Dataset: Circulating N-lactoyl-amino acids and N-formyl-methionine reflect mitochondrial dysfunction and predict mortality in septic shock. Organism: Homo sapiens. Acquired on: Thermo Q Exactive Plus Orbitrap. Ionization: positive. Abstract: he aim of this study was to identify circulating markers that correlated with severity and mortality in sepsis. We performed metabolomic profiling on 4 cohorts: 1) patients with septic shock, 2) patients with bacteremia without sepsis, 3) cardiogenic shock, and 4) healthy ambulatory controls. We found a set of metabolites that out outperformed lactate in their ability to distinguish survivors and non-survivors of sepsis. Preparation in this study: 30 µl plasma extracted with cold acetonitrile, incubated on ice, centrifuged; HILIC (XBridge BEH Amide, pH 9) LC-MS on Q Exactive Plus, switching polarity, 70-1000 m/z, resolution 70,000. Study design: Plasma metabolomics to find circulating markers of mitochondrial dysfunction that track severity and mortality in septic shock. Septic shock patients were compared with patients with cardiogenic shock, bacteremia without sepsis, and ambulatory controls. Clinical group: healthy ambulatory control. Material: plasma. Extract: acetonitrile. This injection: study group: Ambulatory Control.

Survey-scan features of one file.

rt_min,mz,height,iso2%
5.24,208.089,1.1e5,-
5.24,241.105,8.6e4,-
5.24,96.922,8.5e4,-
5.24,265.116,7.1e4,-
5.24,82.065,6.6e4,-
5.24,87.046,6.3e4,-
5.24,313.101,5.9e4,-
5.24,92.037,5.0e4,-
5.26,132.077,6.2e5,-
5.26,146.093,5.2e5,-
5.26,366.116,5.0e5,-
5.26,291.107,4.0e5,-
5.26,462.210,4.0e5,-
5.26,372.136,3.3e5,-
5.26,190.107,2.7e5,-
5.26,396.126,2.5e5,-
5.26,313.046,2.4e5,-
5.26,202.069,1.7e5,-
5.26,240.061,1.4e5,-
5.26,261.077,8.2e4,-
5.26,451.121,7.5e4,-
5.26,208.118,6.7e4,-
5.26,73.076,4.7e4,-
5.28,308.141,1.2e6,-
5.28,344.134,7.4e5,-
5.28,127.050,7.2e5,-
5.28,213.000,6.4e5,-
5.28,205.118,5.6e5,-
5.28,350.154,5.6e5,-
5.28,280.091,4.1e5,-
5.28,413.141,3.9e5,-
5.28,359.124,3.5e5,-
5.28,381.028,3.3e5,-
5.28,470.238,3.3e5,-
5.28,343.064,2.8e5,-
5.28,191.103,1.9e5,-
5.28,111.055,1.7e5,-
5.28,81.045,1.6e5,-
5.28,289.071,1.4e5,-
5.28,549.056,1.4e5,-
5.28,194.102,1.3e5,-
5.28,224.095,1.2e5,-
5.28,210.073,1.1e5,-
5.28,288.087,1.1e5,-
5.28,112.051,1.0e5,-
5.28,110.060,9.3e4,-
5.28,72.044,6.8e4,-
5.28,139.050,6.5e4,-
5.28,192.102,5.6e4,-
5.28,89.071,5.3e4,-
5.28,124.039,4.6e4,-
5.28,93.022,4.5e4,-
5.30,191.018,9.5e5,-
5.30,267.120,8.9e5,-
5.30,233.063,8.9e5,-
5.30,114.092,8.6e5,-
5.30,120.066,8.4e5,-
5.30,334.139,5.4e5,-
5.30,164.092,4.9e5,-
5.30,147.076,4.3e5,-
5.30,102.055,3.8e5,-
5.30,245.161,3.7e5,-
5.30,146.081,3.4e5,-
5.30,156.077,3.4e5,-
5.30,307.026,3.1e5,-
5.30,215.139,2.8e5,-
5.30,359.046,2.7e5,-
5.30,597.273,2.7e5,-
5.30,245.150,2.3e5,-
5.30,174.087,2.0e5,-
5.30,110.071,1.7e5,-
5.30,249.085,1.4e5,-
5.30,430.160,1.3e5,-
5.30,208.100,1.3e5,-
5.30,147.113,1.3e5,-
5.30,244.092,1.2e5,-
5.30,110.055,1.1e5,-
5.30,349.073,1.1e5,-
5.30,230.186,1.0e5,-
5.30,107.049,1.0e5,-
5.30,306.030,8.8e4,-
5.30,170.093,8.3e4,-
5.30,226.155,7.9e4,-
5.30,172.097,7.9e4,-
5.30,227.139,7.7e4,-
5.30,312.050,7.7e4,-
5.30,243.134,7.7e4,-
5.30,227.103,7.1e4,-
5.30,214.090,6.0e4,-
5.30,130.159,5.2e4,-
5.32,88.076,4.0e5,-
5.32,417.198,3.6e5,-
5.32,346.222,3.4e5,-
5.32,267.109,2.9e5,-
5.32,74.096,2.7e5,-
5.32,75.055,2.5e5,-
5.32,257.150,2.0e5,-
5.32,125.071,1.4e5,-
5.32,212.092,1.0e5,-
5.32,256.118,6.8e4,-
